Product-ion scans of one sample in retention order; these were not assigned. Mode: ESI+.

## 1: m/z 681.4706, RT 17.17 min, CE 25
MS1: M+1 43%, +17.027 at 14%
'113.9199','6'
'119.0850','100'
'145.8584','5'
'165.1429','6'
'205.9238','6'
'293.7211','6'
'300.8157','6'
'306.8723','6'
'360.8551','6'
'681.4716','12'

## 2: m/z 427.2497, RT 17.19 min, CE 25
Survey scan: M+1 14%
'107.0639','7'
'110.0986','9'
'229.0013','12'
'375.9527','10'
'427.2503','100'

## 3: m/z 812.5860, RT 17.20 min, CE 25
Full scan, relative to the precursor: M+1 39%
'124.0912','88'
'138.1506','90'
'141.0878','87'
'151.1569','93'
'179.1580','92'
'238.1272','86'
'245.7696','100'
'279.2776','91'
'780.0595','84'
'796.4953','88'

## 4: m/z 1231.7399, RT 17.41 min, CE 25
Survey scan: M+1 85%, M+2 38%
'252.2598','10'
'545.6779','10'
'558.9681','10'
'775.3245','12'
'820.0771','10'
'881.3375','12'
'1100.1869','12'
'1129.8956','15'
'1193.6091','11'
'1231.7407','100'

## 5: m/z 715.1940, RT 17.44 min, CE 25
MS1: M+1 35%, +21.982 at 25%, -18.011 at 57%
'106.0352','12'
'121.0279','100'
'273.3395','12'
'326.1685','14'
'442.4798','13'
'506.0134','14'
'538.7982','14'
'664.8766','13'
'697.1843','78'
'698.1982','18'

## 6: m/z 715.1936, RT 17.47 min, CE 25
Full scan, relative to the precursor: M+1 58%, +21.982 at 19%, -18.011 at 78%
'121.0278','100'
'155.9518','13'
'322.2617','13'
'487.5112','13'
'498.3784','12'
'524.6550','13'
'539.6006','13'
'599.4999','20'
'692.2209','13'
'697.1818','85'

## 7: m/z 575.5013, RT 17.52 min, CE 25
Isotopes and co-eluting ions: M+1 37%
'102.1054','8'
'133.0097','9'
'222.9026','9'
'270.0846','8'
'307.3186','10'
'311.2572','9'
'500.0653','10'
'575.5021','100'

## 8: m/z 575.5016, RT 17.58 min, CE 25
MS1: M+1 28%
'105.9791','7'
'200.1699','6'
'494.3093','6'
'575.5027','100'

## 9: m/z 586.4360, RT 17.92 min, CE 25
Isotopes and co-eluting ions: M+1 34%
'102.8517','4'
'335.3992','5'
'381.7128','4'
'418.2509','18'
'474.3131','76'
'475.3152','12'
'501.0816','4'
'530.3760','51'
'531.3785','15'
'586.4376','100'

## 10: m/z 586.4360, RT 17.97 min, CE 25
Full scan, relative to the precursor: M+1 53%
'175.8298','5'
'233.2458','6'
'259.0414','6'
'474.3118','74'
'475.3095','15'
'530.3742','65'
'531.3798','12'
'551.1409','6'
'564.7350','7'
'586.4364','100'

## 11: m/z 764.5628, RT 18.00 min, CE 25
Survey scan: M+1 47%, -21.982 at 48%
'119.8894','5'
'140.0806','5'
'140.9770','5'
'147.8320','4'
'222.7921','5'
'237.2345','5'
'267.8943','5'
'735.2913','5'
'756.2347','5'
'764.5619','100'

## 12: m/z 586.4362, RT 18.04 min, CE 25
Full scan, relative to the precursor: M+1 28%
'114.0814','13'
'174.8200','13'
'224.0046','18'
'283.9348','11'
'343.9102','14'
'415.0057','13'
'474.3119','91'
'496.0326','13'
'530.3743','70'
'586.4373','100'

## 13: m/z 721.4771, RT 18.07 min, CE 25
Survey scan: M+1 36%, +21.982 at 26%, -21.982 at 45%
'204.1703','21'
'309.3417','20'
'445.7420','23'
'452.0838','22'
'480.4217','25'
'601.0666','27'
'601.5093','42'
'616.4378','22'
'623.4998','100'
'721.4683','68'

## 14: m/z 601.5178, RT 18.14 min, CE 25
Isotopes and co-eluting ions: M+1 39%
'106.9708','7'
'174.0954','6'
'201.9792','7'
'203.9201','7'
'272.9308','7'
'283.1567','7'
'551.2687','7'
'601.5173','100'

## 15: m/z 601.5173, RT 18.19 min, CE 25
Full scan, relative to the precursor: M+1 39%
'123.0531','8'
'137.9105','8'
'212.1815','8'
'269.9352','8'
'386.4103','9'
'453.3484','8'
'601.5168','100'

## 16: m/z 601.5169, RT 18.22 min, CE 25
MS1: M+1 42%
'180.1397','10'
'200.9343','11'
'234.1882','12'
'283.0052','10'
'326.9653','9'
'377.2935','12'
'378.6910','9'
'601.5180','100'

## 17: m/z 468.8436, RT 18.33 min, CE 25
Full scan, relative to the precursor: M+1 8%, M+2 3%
'104.8557','100'
'121.0040','81'
'121.1453','95'
'145.8105','98'
'200.0500','99'
'208.8887','89'
'375.8055','97'

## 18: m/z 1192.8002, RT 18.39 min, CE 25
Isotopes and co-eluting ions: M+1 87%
'183.0820','8'
'183.8797','8'
'259.1682','100'
'274.2208','8'
'334.9046','8'
'526.3410','9'
'635.8740','7'
'870.8411','8'
'902.7924','9'
'1129.8832','12'

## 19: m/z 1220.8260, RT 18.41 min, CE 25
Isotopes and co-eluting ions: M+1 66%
'156.1859','10'
'235.1777','11'
'256.9503','10'
'259.1681','100'
'287.1220','11'
'288.0794','10'
'482.7595','12'
'603.2809','11'
'987.3188','12'
'1129.9083','23'

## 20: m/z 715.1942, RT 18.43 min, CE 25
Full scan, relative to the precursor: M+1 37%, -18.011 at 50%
'121.0279','100'
'140.0249','11'
'208.0435','12'
'253.9252','15'
'257.0743','11'
'281.7693','11'
'371.4021','12'
'655.1023','14'
'686.2837','13'
'697.1860','72'

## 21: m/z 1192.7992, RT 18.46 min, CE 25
'115.1421','7'
'181.9627','9'
'237.9996','8'
'259.1683','100'
'273.9718','8'
'527.3955','9'
'689.7493','8'
'755.7920','8'
'848.7468','8'
'1129.9360','14'

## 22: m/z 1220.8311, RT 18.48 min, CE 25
'129.0882','10'
'147.9536','11'
'209.0850','10'
'259.1674','100'
'370.3683','11'
'398.2184','10'
'533.5628','10'
'1046.1119','13'
'1047.7137','11'
'1129.8876','15'

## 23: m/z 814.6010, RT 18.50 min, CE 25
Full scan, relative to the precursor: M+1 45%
'112.8965','90'
'145.1841','90'
'161.1670','95'
'195.9608','84'
'362.8394','85'
'388.6890','95'
'530.2695','100'
'677.5543','92'
'809.3580','84'

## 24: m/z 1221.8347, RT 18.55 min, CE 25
'188.0043','11'
'190.2340','10'
'224.7808','10'
'259.1682','100'
'533.9650','11'
'593.0280','11'
'1042.2563','10'
'1106.6630','16'
'1129.7040','12'
'1129.9274','15'

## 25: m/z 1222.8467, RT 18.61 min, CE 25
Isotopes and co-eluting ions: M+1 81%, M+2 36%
'135.8713','4'
'259.1682','5'
'563.2260','3'
'619.2927','3'
'675.3399','4'
'729.2842','4'
'731.4160','4'
'785.3565','3'
'1129.9177','2'
'1222.8464','100'

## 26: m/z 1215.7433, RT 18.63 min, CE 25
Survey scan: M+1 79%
'121.1203','1'
'130.1142','1'
'135.0824','4'
'215.0040','1'
'373.3942','1'
'390.6554','1'
'431.8279','1'
'1040.0157','1'
'1129.8835','2'
'1215.7434','100'

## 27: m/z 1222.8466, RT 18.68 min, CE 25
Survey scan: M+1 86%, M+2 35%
'135.8713','6'
'259.1682','4'
'563.2226','3'
'675.3509','2'
'729.2871','3'
'731.4064','5'
'841.4031','2'
'899.6078','3'
'1129.9010','3'
'1222.8452','100'

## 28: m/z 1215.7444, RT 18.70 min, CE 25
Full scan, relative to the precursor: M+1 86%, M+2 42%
'135.0825','5'
'338.3728','1'
'342.3943','1'
'732.7793','1'
'860.4132','1'
'920.6210','1'
'1063.9786','1'
'1129.9004','2'
'1130.1986','1'
'1215.7437','100'

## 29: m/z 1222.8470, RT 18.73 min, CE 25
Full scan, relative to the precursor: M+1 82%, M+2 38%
'135.8716','5'
'259.1702','3'
'563.2182','3'
'619.2878','3'
'675.3500','3'
'729.2939','3'
'731.4090','4'
'785.3437','4'
'1129.9075','2'
'1222.8442','100'

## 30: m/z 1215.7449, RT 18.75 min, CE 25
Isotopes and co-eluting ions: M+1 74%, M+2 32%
'102.0335','1'
'135.0822','6'
'155.9250','2'
'466.9238','2'
'613.5789','1'
'683.4156','1'
'688.0009','1'
'787.2770','1'
'1145.6105','1'
'1215.7428','100'

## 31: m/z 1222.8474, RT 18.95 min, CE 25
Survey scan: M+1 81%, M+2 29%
'151.9781','15'
'449.5240','16'
'540.5178','16'
'697.8359','15'
'793.4199','15'
'1056.5680','17'
'1106.6227','16'
'1129.9319','19'
'1164.5551','15'
'1222.8448','100'

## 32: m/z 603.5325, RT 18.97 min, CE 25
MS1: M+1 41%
'109.1006','3'
'131.1613','2'
'263.2339','3'
'268.0245','2'
'302.9840','2'
'314.3767','2'
'338.1751','2'
'452.9148','2'
'543.0239','2'
'603.5333','100'

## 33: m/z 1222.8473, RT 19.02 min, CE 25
'193.8954','43'
'296.0548','46'
'392.0815','58'
'395.6574','46'
'421.2813','43'
'692.5485','45'
'1106.6462','54'
'1129.8894','68'
'1181.9087','42'
'1222.8387','100'

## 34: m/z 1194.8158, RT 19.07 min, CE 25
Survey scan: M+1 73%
'563.2230','73'
'619.2838','34'
'675.3494','90'
'729.2812','70'
'731.4092','100'
'785.3511','38'
'841.4248','23'
'899.6128','39'
'1129.9008','25'
'1194.8037','25'

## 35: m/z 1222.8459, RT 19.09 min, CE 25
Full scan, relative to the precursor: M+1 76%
'286.3229','33'
'514.0336','32'
'589.6517','32'
'637.4878','33'
'727.4160','32'
'938.0587','33'
'981.9419','35'
'1129.8846','66'
'1181.0405','36'
'1222.8311','100'

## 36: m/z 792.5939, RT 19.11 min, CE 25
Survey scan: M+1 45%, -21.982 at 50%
'121.0277','23'
'146.8653','3'
'245.8163','3'
'460.2218','3'
'578.9987','2'
'595.6083','3'
'615.4001','3'
'697.1701','3'
'726.0167','3'
'792.5924','100'

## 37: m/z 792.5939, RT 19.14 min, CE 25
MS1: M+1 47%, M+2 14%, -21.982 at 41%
'121.0277','22'
'139.0691','3'
'144.1266','3'
'246.8222','3'
'256.8539','3'
'379.6879','3'
'432.9974','3'
'524.7344','3'
'709.3904','3'
'792.5929','100'

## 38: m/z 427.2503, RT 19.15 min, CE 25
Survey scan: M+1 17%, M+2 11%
'113.0699','5'
'160.0050','4'
'273.0636','6'
'289.0586','21'
'329.0224','5'
'364.3991','5'
'427.2512','100'

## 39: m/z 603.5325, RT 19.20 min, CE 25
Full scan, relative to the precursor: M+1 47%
'109.0991','5'
'110.0045','4'
'120.0101','5'
'120.8573','4'
'327.2067','4'
'414.7659','4'
'427.1642','5'
'509.0052','5'
'551.0596','5'
'603.5330','100'

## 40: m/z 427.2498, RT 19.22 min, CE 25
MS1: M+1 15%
'113.0977','6'
'135.9474','6'
'197.9873','6'
'223.2167','5'
'275.0409','9'
'289.0605','10'
'362.8387','7'
'427.2504','100'

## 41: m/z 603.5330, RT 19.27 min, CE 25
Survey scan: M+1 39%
'102.9508','5'
'105.0203','5'
'147.1440','5'
'203.7657','5'
'213.0702','6'
'247.1981','6'
'342.8701','6'
'395.9588','5'
'473.1139','5'
'603.5328','100'

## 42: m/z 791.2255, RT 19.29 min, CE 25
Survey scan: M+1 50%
'121.0275','100'
'206.8595','20'
'213.0532','31'
'329.7600','18'
'485.4614','18'
'497.5158','21'
'649.3032','20'
'782.3168','18'
'789.2097','19'
'791.2258','84'

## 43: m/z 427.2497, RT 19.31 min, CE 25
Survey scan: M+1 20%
'114.9082','17'
'129.9284','16'
'155.1971','18'
'427.2508','100'

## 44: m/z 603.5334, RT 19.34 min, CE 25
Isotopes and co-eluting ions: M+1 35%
'145.9062','7'
'151.9707','7'
'183.8206','7'
'213.9018','8'
'305.2014','9'
'382.3627','7'
'436.1774','7'
'444.4941','7'
'489.1549','8'
'603.5334','100'

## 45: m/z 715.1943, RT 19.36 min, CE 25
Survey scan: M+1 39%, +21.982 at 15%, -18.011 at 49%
'106.0330','16'
'121.0282','100'
'124.8749','14'
'336.0648','15'
'451.1407','15'
'459.1413','14'
'476.3040','14'
'692.0858','15'
'697.1822','94'
'698.1854','35'

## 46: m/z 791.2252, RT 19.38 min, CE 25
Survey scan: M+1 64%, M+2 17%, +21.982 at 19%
'100.0846','15'
'121.0278','100'
'184.1329','12'
'206.2160','14'
'213.0524','37'
'418.9425','14'
'501.3316','14'
'609.6097','15'
'636.6796','13'
'791.2228','79'

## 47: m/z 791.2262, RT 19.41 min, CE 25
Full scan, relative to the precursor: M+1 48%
'107.9589','17'
'121.0276','100'
'130.9384','15'
'179.1929','16'
'213.0526','38'
'401.3506','17'
'422.0936','16'
'510.9112','17'
'776.9666','17'
'791.2203','84'

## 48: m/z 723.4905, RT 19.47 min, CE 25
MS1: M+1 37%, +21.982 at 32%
'174.1600','29'
'198.1272','32'
'323.0927','28'
'547.5231','27'
'577.4355','27'
'603.5341','40'
'625.5143','100'
'639.6259','29'
'674.7582','37'
'723.4957','68'

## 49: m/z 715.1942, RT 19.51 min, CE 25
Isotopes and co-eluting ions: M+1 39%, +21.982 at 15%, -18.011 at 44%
'121.0280','100'
'214.8771','15'
'276.7566','11'
'290.7168','12'
'304.1767','13'
'317.8256','12'
'477.1525','11'
'697.1834','69'
'698.2020','16'
'713.0084','14'

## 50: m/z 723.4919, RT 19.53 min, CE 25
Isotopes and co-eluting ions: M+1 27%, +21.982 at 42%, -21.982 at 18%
'113.1028','31'
'254.0816','36'
'504.8312','34'
'625.5182','59'
'723.4962','100'

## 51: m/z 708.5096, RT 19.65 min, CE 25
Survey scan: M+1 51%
'439.2035','2'
'495.2648','29'
'551.3276','44'
'555.3221','1'
'607.3898','53'
'663.4523','100'
'664.4587','2'
'667.4478','1'
'708.5099','23'

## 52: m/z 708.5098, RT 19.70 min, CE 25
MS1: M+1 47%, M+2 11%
'439.2026','3'
'495.2644','30'
'551.3269','45'
'607.3892','57'
'663.4515','100'
'664.4598','2'
'667.4523','2'
'679.4456','1'
'708.5094','18'

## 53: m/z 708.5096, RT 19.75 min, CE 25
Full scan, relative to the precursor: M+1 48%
'439.2020','2'
'495.2650','29'
'551.3275','43'
'555.3211','1'
'607.3898','55'
'623.3811','2'
'663.4523','100'
'667.4485','2'
'679.4473','2'
'708.5103','17'

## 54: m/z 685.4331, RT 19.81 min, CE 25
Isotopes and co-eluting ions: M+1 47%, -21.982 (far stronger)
'685.1975','1'
'685.4345','100'

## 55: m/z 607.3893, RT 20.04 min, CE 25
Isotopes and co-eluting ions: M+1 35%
'249.7551','7'
'250.0339','7'
'369.7000','6'
'376.2402','6'
'439.2031','30'
'495.2651','97'
'523.6579','6'
'551.3259','83'
'605.5499','100'
'607.3885','89'

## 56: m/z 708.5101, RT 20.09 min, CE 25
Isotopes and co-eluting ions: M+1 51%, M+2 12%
'495.2654','31'
'496.2666','5'
'551.3272','45'
'552.3305','9'
'607.3896','50'
'608.3940','13'
'663.4520','100'
'664.4556','24'
'706.5927','2'
'708.5104','22'

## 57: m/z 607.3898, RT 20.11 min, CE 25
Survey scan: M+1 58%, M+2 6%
'260.7180','6'
'439.2042','10'
'491.0585','7'
'495.2663','76'
'500.0109','7'
'524.3964','8'
'551.3281','50'
'566.4135','7'
'605.5501','100'
'607.3884','70'

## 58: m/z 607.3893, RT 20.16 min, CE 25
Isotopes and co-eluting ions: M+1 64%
'100.0143','8'
'106.1247','7'
'367.2032','7'
'419.4285','9'
'439.2042','20'
'457.4109','9'
'495.2655','73'
'551.3315','32'
'605.5510','100'
'607.3898','52'

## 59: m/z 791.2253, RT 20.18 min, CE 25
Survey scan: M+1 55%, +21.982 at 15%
'121.0277','100'
'155.0383','12'
'213.0538','35'
'387.1404','12'
'427.9475','11'
'442.1567','11'
'461.3919','11'
'510.4746','14'
'789.1990','20'
'791.2261','79'

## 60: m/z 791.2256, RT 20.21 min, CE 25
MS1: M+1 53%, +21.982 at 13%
'112.9273','10'
'121.0278','100'
'143.0225','10'
'213.0539','31'
'219.0078','10'
'261.2714','11'
'334.9812','12'
'335.7236','11'
'362.8669','12'
'791.2206','58'

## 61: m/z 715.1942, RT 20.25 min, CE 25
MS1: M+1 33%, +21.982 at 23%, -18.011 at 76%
'121.0281','100'
'144.8763','15'
'287.0554','16'
'404.4764','16'
'495.2258','14'
'511.7701','15'
'612.1131','16'
'697.1859','80'
'698.1873','24'
'713.2275','17'

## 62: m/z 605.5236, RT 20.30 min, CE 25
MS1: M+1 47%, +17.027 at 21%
'115.1294','6'
'123.8635','6'
'124.1319','7'
'175.8936','6'
'257.2256','7'
'306.8540','7'
'318.2866','6'
'410.9481','6'
'580.1529','7'
'605.5277','100'

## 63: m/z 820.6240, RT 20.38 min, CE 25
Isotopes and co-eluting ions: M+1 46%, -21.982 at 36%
'112.9696','5'
'166.0592','5'
'198.9320','6'
'213.2266','5'
'243.0077','5'
'325.2415','5'
'443.9808','5'
'572.6356','6'
'591.8022','5'
'820.6245','100'

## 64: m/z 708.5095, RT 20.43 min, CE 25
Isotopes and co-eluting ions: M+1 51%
'394.1700','2'
'495.2679','4'
'551.3282','22'
'607.3899','36'
'608.3933','4'
'628.3318','2'
'635.3558','3'
'663.4510','100'
'664.4493','8'
'708.5135','4'

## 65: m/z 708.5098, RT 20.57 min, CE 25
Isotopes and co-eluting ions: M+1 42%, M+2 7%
'124.1020','7'
'134.8392','7'
'355.0073','7'
'397.3235','7'
'400.1425','7'
'495.2673','9'
'551.3342','22'
'607.3931','38'
'663.4514','100'
'664.4506','15'

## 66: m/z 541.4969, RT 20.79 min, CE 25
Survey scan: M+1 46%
'100.3108','20'
'117.6748','21'
'124.2380','18'
'136.5576','23'
'188.7476','19'
'191.3025','19'
'227.9593','19'
'372.5757','18'
'430.6486','19'
'541.4963','100'

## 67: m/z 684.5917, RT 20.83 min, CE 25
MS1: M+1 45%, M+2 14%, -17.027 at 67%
'116.8606','85'
'172.2047','80'
'250.2769','79'
'254.1228','79'
'277.1404','93'
'315.0343','85'
'400.3742','98'
'420.1350','100'
'541.8372','86'
'576.5884','79'

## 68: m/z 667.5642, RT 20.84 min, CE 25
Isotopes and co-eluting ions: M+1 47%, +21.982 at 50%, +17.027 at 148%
'137.9961','13'
'157.0841','17'
'256.1006','17'
'645.5795','17'
'667.5656','100'

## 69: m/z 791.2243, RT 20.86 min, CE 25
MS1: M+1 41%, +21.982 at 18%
'121.0277','100'
'213.0538','29'
'214.1801','9'
'320.7524','9'
'572.4686','8'
'789.2198','14'
'791.2223','72'

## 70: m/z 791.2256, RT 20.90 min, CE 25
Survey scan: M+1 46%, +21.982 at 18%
'121.0277','100'
'213.0541','27'
'216.8671','9'
'357.1702','10'
'454.6803','9'
'465.0206','10'
'612.0876','11'
'697.1859','14'
'789.2165','9'
'791.2251','71'

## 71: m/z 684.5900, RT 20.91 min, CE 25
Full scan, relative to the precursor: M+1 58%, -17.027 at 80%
'123.8934','49'
'142.9665','51'
'146.9097','68'
'171.0146','62'
'175.0210','53'
'184.8557','51'
'219.8553','61'
'307.3109','50'
'533.0513','56'
'664.6204','100'

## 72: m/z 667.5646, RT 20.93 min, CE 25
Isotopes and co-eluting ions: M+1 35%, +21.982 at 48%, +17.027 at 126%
'186.8383','62'
'374.4205','64'
'443.7519','72'
'667.5616','100'

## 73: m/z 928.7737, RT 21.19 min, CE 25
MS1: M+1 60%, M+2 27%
'236.0723','42'
'275.1641','41'
'276.2887','45'
'320.2764','44'
'333.0746','100'
'334.7036','41'
'537.5320','40'
'557.8688','42'
'776.9971','40'
'842.4974','44'

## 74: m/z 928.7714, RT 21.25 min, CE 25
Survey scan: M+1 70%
'140.8346','35'
'174.1774','33'
'197.9520','33'
'333.0753','100'
'346.0804','33'
'483.9476','41'
'498.2921','34'
'520.7883','43'
'816.4061','33'
'909.2249','68'

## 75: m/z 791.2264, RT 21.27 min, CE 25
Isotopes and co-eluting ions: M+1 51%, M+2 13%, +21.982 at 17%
'121.0277','100'
'122.0311','11'
'146.1505','10'
'213.0532','30'
'274.8244','11'
'293.7556','10'
'478.1290','10'
'613.2887','9'
'789.2115','16'
'791.2253','69'

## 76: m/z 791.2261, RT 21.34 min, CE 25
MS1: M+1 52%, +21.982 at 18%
'121.0277','100'
'137.0078','10'
'150.9379','8'
'203.0455','8'
'213.0532','31'
'277.3051','8'
'653.5652','9'
'697.1802','15'
'789.2022','17'
'791.2273','70'

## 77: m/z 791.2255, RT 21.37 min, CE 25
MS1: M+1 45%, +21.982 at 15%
'116.1483','11'
'121.0276','100'
'145.8790','12'
'213.0543','31'
'251.8680','11'
'261.8389','11'
'267.0016','11'
'697.1752','12'
'789.2072','27'
'791.2247','77'

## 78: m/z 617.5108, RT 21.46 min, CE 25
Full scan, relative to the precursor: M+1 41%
'140.9257','7'
'385.8110','7'
'387.4293','7'
'428.4291','7'
'440.4576','7'
'445.1883','7'
'493.2724','7'
'522.3589','7'
'600.8424','7'
'617.5095','100'

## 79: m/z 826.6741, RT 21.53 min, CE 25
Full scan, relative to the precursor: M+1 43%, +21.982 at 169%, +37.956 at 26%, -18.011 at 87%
'157.1501','46'
'240.0022','37'
'262.2520','100'
'353.7610','34'
'436.9622','37'
'555.3129','36'
'628.5988','80'
'646.6181','52'
'676.1429','41'
'784.9320','50'

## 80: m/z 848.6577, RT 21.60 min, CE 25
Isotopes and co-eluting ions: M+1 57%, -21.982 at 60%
'177.1416','2'
'195.8446','2'
'220.1262','2'
'344.4159','2'
'488.5043','2'
'540.7836','2'
'550.7325','2'
'714.6935','2'
'741.4371','2'
'848.6550','100'

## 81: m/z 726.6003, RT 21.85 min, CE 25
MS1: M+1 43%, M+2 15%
'131.8537','84'
'140.9184','77'
'160.9940','84'
'280.3249','81'
'339.8560','86'
'362.9991','93'
'419.7834','94'
'446.3752','100'
'511.8557','78'
'641.4872','84'

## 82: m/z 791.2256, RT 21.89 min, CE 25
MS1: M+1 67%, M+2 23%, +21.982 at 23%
'121.0277','100'
'213.0546','26'
'501.7965','7'
'512.9996','7'
'585.0332','7'
'697.1923','10'
'698.1794','10'
'746.3419','7'
'789.2056','16'
'791.2241','60'

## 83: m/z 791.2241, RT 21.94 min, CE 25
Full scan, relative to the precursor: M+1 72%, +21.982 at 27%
'121.0277','100'
'213.0544','28'
'241.8693','7'
'426.7130','8'
'453.5570','7'
'536.7980','7'
'569.8722','8'
'697.1953','17'
'789.2127','19'
'791.2242','77'

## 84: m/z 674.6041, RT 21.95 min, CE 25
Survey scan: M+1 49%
'107.9448','95'
'116.0896','81'
'216.1018','88'
'268.9289','100'
'287.9467','92'
'332.3941','87'
'335.1643','86'
'492.5924','88'
'632.2243','82'
'638.0160','90'

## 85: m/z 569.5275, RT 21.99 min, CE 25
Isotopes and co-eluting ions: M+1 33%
'115.0177','13'
'176.8990','13'
'217.1952','21'
'226.1033','9'
'285.9902','12'
'569.5276','100'

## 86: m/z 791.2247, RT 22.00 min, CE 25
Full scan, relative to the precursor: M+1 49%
'106.0632','8'
'121.0276','100'
'184.0646','8'
'213.0529','29'
'446.5418','10'
'492.6748','8'
'509.2212','9'
'697.1839','16'
'707.5187','9'
'791.2229','71'

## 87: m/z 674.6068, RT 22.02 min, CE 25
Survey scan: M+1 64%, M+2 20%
'102.0139','83'
'125.1174','75'
'145.9910','76'
'152.9610','88'
'209.1910','79'
'220.8429','100'
'302.0710','79'
'406.1243','91'

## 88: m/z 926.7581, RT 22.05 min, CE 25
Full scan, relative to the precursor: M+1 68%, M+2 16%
'197.0796','71'
'229.9242','50'
'281.9079','53'
'333.0724','100'
'356.3154','52'
'368.1355','63'
'375.7258','50'
'762.6275','49'
'800.1691','51'
'909.2279','91'

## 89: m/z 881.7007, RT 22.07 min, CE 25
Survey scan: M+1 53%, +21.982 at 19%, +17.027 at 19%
'137.9452','18'
'179.1601','21'
'197.0798','100'
'222.7960','18'
'350.8579','17'
'364.1283','17'
'548.7621','17'
'760.8026','17'
'879.6660','28'
'881.6938','95'

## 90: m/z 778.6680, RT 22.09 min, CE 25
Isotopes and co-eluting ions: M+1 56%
'387.2806','88'
'630.7723','100'
'631.0807','92'
'738.1860','86'

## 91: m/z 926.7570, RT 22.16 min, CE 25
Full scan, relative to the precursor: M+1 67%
'195.0972','45'
'197.0815','46'
'207.8716','47'
'277.7980','45'
'303.9566','56'
'331.1032','53'
'333.0756','100'
'349.9894','52'
'359.9573','55'
'909.2369','62'

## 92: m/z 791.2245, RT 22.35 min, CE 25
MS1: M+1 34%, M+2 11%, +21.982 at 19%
'121.0277','100'
'213.0531','26'
'225.2504','8'
'359.4176','9'
'552.1883','9'
'603.4407','8'
'697.1795','13'
'789.2002','25'
'789.6115','26'
'791.2227','76'

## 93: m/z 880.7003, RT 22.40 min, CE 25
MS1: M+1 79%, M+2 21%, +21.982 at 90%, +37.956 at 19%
'102.0327','94'
'147.0434','100'
'152.8786','69'
'152.8877','69'
'235.8971','73'
'244.8916','71'
'287.1711','71'
'458.8392','85'
'558.3558','79'
'842.8011','86'

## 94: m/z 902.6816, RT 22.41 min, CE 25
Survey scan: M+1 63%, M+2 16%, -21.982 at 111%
'139.0806','6'
'223.0655','5'
'322.1996','6'
'344.7654','6'
'372.6957','5'
'410.2170','5'
'487.9600','5'
'642.9133','6'
'869.6756','6'
'902.6798','100'

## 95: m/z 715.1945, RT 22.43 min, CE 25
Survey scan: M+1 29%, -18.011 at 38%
'111.8677','11'
'121.0282','100'
'153.0594','11'
'256.1059','10'
'309.7919','11'
'416.8274','11'
'580.3638','11'
'697.1830','96'
'698.1848','15'
'713.6852','11'

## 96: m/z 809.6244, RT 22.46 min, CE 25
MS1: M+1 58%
'174.0154','3'
'213.0544','9'
'214.0555','3'
'271.8461','3'
'430.2574','3'
'609.6035','3'
'628.4272','3'
'758.6973','3'
'790.2026','10'
'809.6226','100'

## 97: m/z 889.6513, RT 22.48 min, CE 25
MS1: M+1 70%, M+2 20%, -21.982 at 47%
'175.9281','5'
'222.1994','5'
'225.8200','6'
'406.1014','5'
'511.4061','5'
'562.4164','5'
'683.5015','5'
'754.0212','6'
'790.6799','5'
'889.6497','100'

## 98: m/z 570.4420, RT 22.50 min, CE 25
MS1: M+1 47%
'123.0065','4'
'123.9656','4'
'192.1853','4'
'201.0415','4'
'204.9128','4'
'364.2762','15'
'365.2823','5'
'460.7246','5'
'494.2554','5'
'570.4431','100'

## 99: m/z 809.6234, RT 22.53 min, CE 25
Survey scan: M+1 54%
'178.9355','2'
'213.0529','7'
'227.2432','3'
'255.1406','3'
'267.0902','3'
'542.3385','3'
'643.6320','3'
'713.3306','2'
'790.2130','8'
'809.6233','100'

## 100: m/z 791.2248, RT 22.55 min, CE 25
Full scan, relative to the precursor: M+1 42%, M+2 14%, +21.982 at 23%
'121.0277','100'
'149.1463','8'
'184.9451','8'
'213.0538','27'
'347.7113','8'
'504.0405','8'
'697.1915','20'
'789.2190','17'
'789.6183','42'
'791.2244','77'

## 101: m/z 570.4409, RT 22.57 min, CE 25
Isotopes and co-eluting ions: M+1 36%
'108.8461','6'
'157.1159','6'
'203.1329','6'
'249.2729','7'
'304.1049','7'
'329.9508','7'
'364.2746','16'
'477.7610','6'
'570.4421','100'

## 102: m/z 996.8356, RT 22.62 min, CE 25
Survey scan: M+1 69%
'173.0075','88'
'347.7157','91'
'351.9926','97'
'370.6600','88'
'404.2451','86'
'446.5420','83'
'575.3027','92'
'625.1138','95'
'688.9207','100'
'714.0515','91'

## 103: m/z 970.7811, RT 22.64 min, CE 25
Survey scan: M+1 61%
'142.8876','5'
'196.9332','5'
'197.0800','100'
'198.0841','8'
'307.1765','6'
'338.2106','5'
'397.1735','5'
'571.4798','5'
'636.1449','5'
'796.0380','7'

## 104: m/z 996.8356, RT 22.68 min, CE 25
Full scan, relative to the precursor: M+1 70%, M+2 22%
'116.1365','73'
'120.1495','100'
'205.0679','76'
'252.7266','83'
'414.9656','80'
'559.0460','85'
'733.7165','93'
'819.5801','82'

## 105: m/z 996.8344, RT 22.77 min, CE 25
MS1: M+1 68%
'246.7733','85'
'267.2784','82'
'326.7315','78'
'348.2590','78'
'373.6658','73'
'563.7773','78'
'735.2264','72'
'750.8633','100'
'886.6155','73'
'994.8583','76'

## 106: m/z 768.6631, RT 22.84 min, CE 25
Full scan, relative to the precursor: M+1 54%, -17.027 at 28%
'189.9346','93'
'203.0974','100'
'442.2810','97'
'470.9171','95'

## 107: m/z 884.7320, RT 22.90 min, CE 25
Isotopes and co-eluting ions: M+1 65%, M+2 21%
'121.0276','99'
'123.8512','24'
'213.0545','100'
'341.9812','24'
'397.3879','23'
'557.1748','23'
'651.4070','27'
'697.1785','40'
'822.2791','21'
'882.7442','29'

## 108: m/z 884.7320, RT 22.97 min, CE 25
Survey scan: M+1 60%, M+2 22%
'121.0277','100'
'213.0540','87'
'243.7715','20'
'325.2962','22'
'526.1848','21'
'526.6117','22'
'625.2294','21'
'800.2001','24'

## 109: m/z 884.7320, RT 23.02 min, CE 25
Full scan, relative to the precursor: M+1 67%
'121.0280','100'
'208.9710','19'
'213.0535','74'
'334.7276','21'
'339.8656','20'
'500.9749','20'
'576.4858','20'
'697.1702','32'
'733.2067','20'
'768.0967','22'

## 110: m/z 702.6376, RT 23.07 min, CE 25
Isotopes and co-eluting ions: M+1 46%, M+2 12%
'124.8955','90'
'169.1815','86'
'209.1755','94'
'260.9498','95'
'263.2314','89'
'294.7617','95'
'298.0460','89'
'426.5075','92'
'437.9574','84'
'560.7344','100'

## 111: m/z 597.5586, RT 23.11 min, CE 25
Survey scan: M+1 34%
'189.1265','8'
'217.1933','12'
'341.3174','19'
'346.4063','9'
'348.8996','7'
'396.3131','9'
'492.6750','8'
'512.0363','7'
'565.0244','7'
'597.5590','100'

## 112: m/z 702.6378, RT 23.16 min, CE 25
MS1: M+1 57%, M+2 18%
'121.0250','59'
'153.0199','52'
'172.9004','53'
'203.1647','50'
'351.7993','59'
'368.2904','56'
'410.3180','53'
'423.8970','53'
'587.4957','55'
'682.6541','100'

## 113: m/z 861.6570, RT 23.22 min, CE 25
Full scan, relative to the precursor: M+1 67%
'115.1013','4'
'139.9573','4'
'158.9750','4'
'226.2076','4'
'371.4592','4'
'445.0232','4'
'497.4527','4'
'557.9029','5'
'596.4401','5'
'861.6550','100'

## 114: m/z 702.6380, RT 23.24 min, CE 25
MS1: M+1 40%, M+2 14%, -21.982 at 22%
'238.9797','64'
'268.9500','67'
'296.9316','64'
'326.3049','65'
'342.7039','71'
'452.4753','62'
'513.9092','69'
'581.4666','62'
'663.5958','66'
'682.6615','100'

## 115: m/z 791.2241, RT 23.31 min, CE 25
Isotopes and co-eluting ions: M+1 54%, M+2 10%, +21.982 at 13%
'121.0277','100'
'156.0096','7'
'207.9787','7'
'213.0537','28'
'227.9718','7'
'647.4691','18'
'784.1728','10'
'789.2048','17'
'789.6113','9'
'791.2216','77'

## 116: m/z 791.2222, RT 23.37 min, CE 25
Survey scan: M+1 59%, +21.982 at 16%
'121.0277','100'
'213.0536','34'
'300.7035','10'
'342.9596','10'
'392.3636','10'
'469.7594','12'
'647.4708','21'
'747.2883','10'
'789.2158','23'
'791.2229','62'

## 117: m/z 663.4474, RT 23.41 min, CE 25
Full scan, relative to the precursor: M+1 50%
'289.3268','8'
'338.0206','7'
'439.2003','17'
'495.2647','100'
'496.2655','12'
'551.3287','79'
'555.3148','9'
'607.3892','74'
'647.4709','69'
'663.4535','74'

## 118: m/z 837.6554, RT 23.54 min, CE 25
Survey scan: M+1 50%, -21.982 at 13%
'441.2792','1'
'837.6537','100'

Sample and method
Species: Hevea confusa
Mass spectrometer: Thermo LTQ XL
Method: positive mode, reversed phase C18
Material: latex
This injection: species: H. confusa; chromatography: Reversed phase; CERI L-column3 C18 Metal-Free column (100 x 2mm, 2µm); sample source: Latex
Project: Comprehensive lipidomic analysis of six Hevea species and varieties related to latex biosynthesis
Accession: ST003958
